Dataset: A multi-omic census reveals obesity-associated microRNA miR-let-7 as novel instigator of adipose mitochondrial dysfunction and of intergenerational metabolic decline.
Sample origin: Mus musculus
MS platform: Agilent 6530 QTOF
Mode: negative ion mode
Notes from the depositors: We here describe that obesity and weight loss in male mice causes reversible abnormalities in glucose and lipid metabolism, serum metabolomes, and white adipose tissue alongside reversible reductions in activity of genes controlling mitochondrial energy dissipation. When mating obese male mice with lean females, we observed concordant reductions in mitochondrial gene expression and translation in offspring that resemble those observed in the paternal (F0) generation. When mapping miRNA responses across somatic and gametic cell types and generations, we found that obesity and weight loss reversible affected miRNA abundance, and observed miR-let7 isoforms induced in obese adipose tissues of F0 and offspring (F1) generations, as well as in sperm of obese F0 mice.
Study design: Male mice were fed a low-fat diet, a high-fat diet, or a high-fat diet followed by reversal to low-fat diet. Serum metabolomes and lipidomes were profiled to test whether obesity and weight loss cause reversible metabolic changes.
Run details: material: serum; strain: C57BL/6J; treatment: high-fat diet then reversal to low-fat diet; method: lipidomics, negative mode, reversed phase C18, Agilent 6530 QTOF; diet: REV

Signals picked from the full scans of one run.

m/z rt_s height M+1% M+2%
669.457 224 1.8e3 - -
769.265 224 1.7e3 - -
225.009 224 1.5e3 - -
851.269 224 1.4e3 - -
775.279 224 1.2e3 - -
515.259 224 1.2e3 - -
635.453 224 1.2e3 - -
419.240 224 3.5e3 30 -
368.244 224 2.5e3 - -
602.463 224 2.0e3 - -
501.242 224 1.9e3 28 -
425.287 224 1.2e3 - -
1204.270 224 1.2e3 47 -
533.306 225 1.6e3 44 -
397.228 225 1.5e3 - -
1004.543 225 1.2e3 - -
179.058 225 1.3e3 - -
615.309 225 1.2e3 - -
321.002 226 1.2e3 - -
423.150 226 1.4e3 - -
253.031 226 1.2e3 - -
831.502 226 1.2e3 - -
415.305 227 2.0e3 - -
197.051 227 1.7e3 - -
583.397 227 1.4e3 55 -
239.096 227 3.2e3 - -
855.504 227 2.6e3 58 -
306.028 227 2.4e3 - -
794.559 227 1.3e3 - -
362.983 227 1.2e3 - -
227.129 228 2.2e3 - -
283.035 228 1.4e3 - -
727.510 228 1.3e3 53 -
778.516 229 2.8e3 47 25
792.579 229 1.9e3 70 -
277.188 229 1.5e3 - -
101.935 230 1.9e3 - -
730.558 230 1.4e3 - -
217.122 230 1.9e3 - -
673.449 231 1.7e3 41 -
